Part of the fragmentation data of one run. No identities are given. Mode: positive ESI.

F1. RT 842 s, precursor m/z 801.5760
[107.0799, 0.03]
[143.0753, 0.03]
[185.0436, 0.03]
[233.1857, 0.04]
[337.2791, 0.07]
[338.2812, 0.04]
[499.3312, 0.03]
[521.3087, 1.00]
[522.3101, 0.33]
[523.3142, 0.08]

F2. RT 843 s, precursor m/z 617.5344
[123.1168, 0.26]
[331.9545, 0.22]
[335.2592, 0.24]
[337.2750, 0.66]
[339.2863, 0.46]
[455.9870, 0.25]
[477.9900, 0.25]
[540.0060, 1.00]
[558.0195, 0.41]
[599.5014, 0.54]

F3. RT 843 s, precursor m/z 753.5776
[123.1131, 0.10]
[135.1192, 0.11]
[145.0979, 0.09]
[239.2366, 0.10]
[261.2209, 0.29]
[313.2719, 1.00]
[314.2742, 0.19]
[335.2580, 0.62]
[336.2609, 0.16]
[573.4893, 0.15]

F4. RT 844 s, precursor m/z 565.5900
[281.2964, 0.10]
[282.2788, 1.00]
[283.2823, 0.17]
[299.3071, 0.15]
[300.3091, 0.03]
[309.3290, 0.13]
[310.3118, 0.93]
[311.3127, 0.18]
[327.3362, 0.14]
[328.3350, 0.03]

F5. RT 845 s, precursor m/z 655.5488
[145.0611, 0.81]
[163.0685, 0.21]
[233.2277, 0.37]
[251.2340, 0.57]
[280.2639, 1.00]
[308.2609, 0.73]
[326.2698, 0.45]
[395.2919, 0.33]
[396.2964, 0.14]
[413.2986, 0.28]

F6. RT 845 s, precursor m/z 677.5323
[128.0306, 0.13]
[348.2498, 0.18]
[417.2857, 0.18]
[435.2783, 1.00]
[436.2849, 0.29]
[572.4582, 0.15]
[590.4738, 0.75]
[591.4803, 0.35]
[659.4877, 0.30]
[660.4935, 0.14]

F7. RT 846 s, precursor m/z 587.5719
[81.0689, 0.13]
[261.2217, 0.12]
[309.9455, 0.09]
[331.9543, 0.09]
[335.2663, 0.11]
[393.9670, 0.18]
[413.9752, 0.10]
[558.0166, 1.00]
[586.0687, 0.24]

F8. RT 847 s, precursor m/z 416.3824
[107.0794, 0.06]
[109.1075, 0.07]
[119.0857, 0.21]
[123.0709, 0.07]
[150.0672, 0.41]
[151.0758, 1.00]
[152.0794, 0.31]
[163.0749, 0.06]
[177.0906, 0.08]
[191.1049, 0.20]

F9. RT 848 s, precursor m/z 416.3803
[123.0794, 0.03]
[150.0672, 0.26]
[151.0751, 1.00]
[152.0807, 0.15]
[153.0849, 0.03]
[163.0758, 0.04]
[164.0822, 0.04]
[177.0927, 0.07]
[191.1064, 0.32]
[192.1087, 0.04]

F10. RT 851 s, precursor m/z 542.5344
[240.2666, 0.27]
[252.2690, 0.91]
[253.2684, 0.18]
[256.2653, 0.31]
[270.2805, 1.00]
[271.2821, 0.19]
[272.2639, 0.24]
[311.2915, 0.18]
[524.5031, 0.72]
[525.5055, 0.38]

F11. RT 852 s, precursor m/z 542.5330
[240.2673, 0.20]
[252.2703, 0.88]
[253.2707, 0.19]
[270.2801, 1.00]
[272.2600, 0.22]
[284.2982, 0.09]
[311.2955, 0.10]
[506.4929, 0.14]
[524.5055, 0.71]
[525.5062, 0.32]

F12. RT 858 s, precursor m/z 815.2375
[167.0548, 0.46]
[225.0408, 0.29]
[239.0925, 0.43]
[285.0093, 0.28]
[299.0645, 0.89]
[300.0606, 0.23]
[355.0699, 1.00]
[356.0696, 0.24]
[359.0266, 0.33]
[415.0376, 0.23]

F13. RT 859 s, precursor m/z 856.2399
[299.0621, 0.42]
[300.0597, 0.34]
[301.0614, 0.39]
[355.0732, 0.76]
[356.0714, 0.59]
[357.0697, 1.00]
[358.0714, 0.57]
[359.0319, 0.37]
[360.0302, 0.37]
[361.0267, 0.48]

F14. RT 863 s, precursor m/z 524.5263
[190.9070, 0.04]
[236.2380, 0.03]
[250.2573, 0.03]
[252.2656, 0.08]
[253.2733, 0.03]
[264.2676, 1.00]
[265.2389, 0.02]
[265.2758, 0.18]
[282.2783, 0.14]
[283.2816, 0.03]

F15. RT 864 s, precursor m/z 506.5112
[157.1013, 0.06]
[158.9975, 0.06]
[252.2664, 0.18]
[264.2698, 1.00]
[265.2730, 0.13]
[282.2796, 0.25]
[283.2855, 0.06]
[387.2140, 0.07]

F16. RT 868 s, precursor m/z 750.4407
[134.9830, 0.04]
[231.1711, 0.05]
[277.1846, 0.08]
[619.4710, 0.14]
[709.3799, 1.00]
[710.3820, 0.49]
[711.2817, 0.04]
[711.3764, 0.54]
[712.3836, 0.22]
[731.4521, 0.04]

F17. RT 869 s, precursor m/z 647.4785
[147.1129, 0.35]
[161.1372, 0.17]
[189.1661, 0.22]
[291.1130, 0.28]
[292.1204, 0.21]
[347.1769, 0.75]
[348.1790, 0.17]
[441.2917, 1.00]
[442.2939, 0.23]
[591.3902, 0.39]

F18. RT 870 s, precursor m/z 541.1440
[256.2627, 1.00]
[257.2663, 0.28]
[282.2737, 0.34]
[283.2589, 0.49]
[283.2784, 0.46]
[284.2921, 0.64]
[300.0716, 0.22]
[302.0643, 0.24]
[311.2755, 0.30]
[311.2994, 0.47]

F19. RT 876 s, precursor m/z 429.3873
[137.0956, 0.06]
[149.0962, 0.08]
[163.1113, 0.10]
[164.0840, 0.20]
[165.0907, 1.00]
[166.0942, 0.13]
[177.0922, 0.17]
[191.1059, 0.16]
[205.1232, 0.14]
[219.1347, 0.10]

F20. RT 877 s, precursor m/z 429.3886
[149.0958, 0.08]
[163.1110, 0.11]
[164.0821, 0.16]
[165.0907, 1.00]
[166.0939, 0.13]
[175.1094, 0.04]
[177.0905, 0.16]
[191.1067, 0.12]
[205.1234, 0.18]
[219.1377, 0.08]

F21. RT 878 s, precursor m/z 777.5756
[95.0101, 0.08]
[233.1731, 0.10]
[313.2751, 0.13]
[497.2335, 0.08]
[497.3090, 1.00]
[498.3169, 0.22]
[521.3089, 0.79]
[522.2549, 0.09]
[522.3075, 0.25]

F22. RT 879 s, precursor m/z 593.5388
[95.0854, 0.09]
[109.1014, 0.26]
[239.2364, 0.08]
[263.2363, 0.11]
[313.2729, 1.00]
[314.2781, 0.17]
[337.2744, 0.45]
[338.2825, 0.16]
[339.2838, 0.10]
[575.5070, 0.12]

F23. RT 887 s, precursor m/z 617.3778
[219.1740, 0.98]
[223.1088, 0.23]
[259.1737, 0.25]
[269.9349, 0.23]
[351.9579, 0.47]
[393.9553, 0.25]
[413.9783, 0.46]
[477.9835, 0.47]
[540.0043, 1.00]
[558.0198, 0.40]

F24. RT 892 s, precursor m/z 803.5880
[95.0845, 0.16]
[255.1584, 0.16]
[397.1752, 0.23]
[519.2890, 1.00]
[520.3034, 0.32]
[525.3509, 0.27]
[526.3418, 0.28]

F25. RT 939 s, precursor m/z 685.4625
[437.1928, 1.00]

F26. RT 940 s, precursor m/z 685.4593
[389.0668, 1.00]
[519.2601, 1.00]

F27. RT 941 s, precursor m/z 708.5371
[439.2032, 0.18]
[495.2643, 0.98]
[496.2729, 0.26]
[551.3268, 1.00]
[552.3301, 0.37]
[553.3290, 0.11]
[607.3876, 0.76]
[608.3927, 0.36]
[663.4536, 0.44]
[664.4528, 0.23]

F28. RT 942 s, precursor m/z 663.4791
[383.1389, 0.17]
[439.2070, 0.37]
[440.2050, 0.12]
[495.2650, 1.00]
[496.2676, 0.34]
[497.2732, 0.08]
[551.3301, 0.64]
[552.3289, 0.12]
[607.3879, 0.19]
[608.3967, 0.09]

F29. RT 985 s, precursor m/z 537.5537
[256.2605, 0.03]
[265.1024, 0.02]
[281.2967, 0.19]
[282.2785, 1.00]
[283.2822, 0.21]
[284.2838, 0.03]
[299.3081, 0.13]
[300.3094, 0.03]
[311.2927, 0.05]
[367.2104, 0.02]

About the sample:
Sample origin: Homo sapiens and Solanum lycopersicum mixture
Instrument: maXis
Extract: 70/30 methanol/water, SPE Oasis HLB
Material: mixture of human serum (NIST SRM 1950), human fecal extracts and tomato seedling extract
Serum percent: 0
Dataset: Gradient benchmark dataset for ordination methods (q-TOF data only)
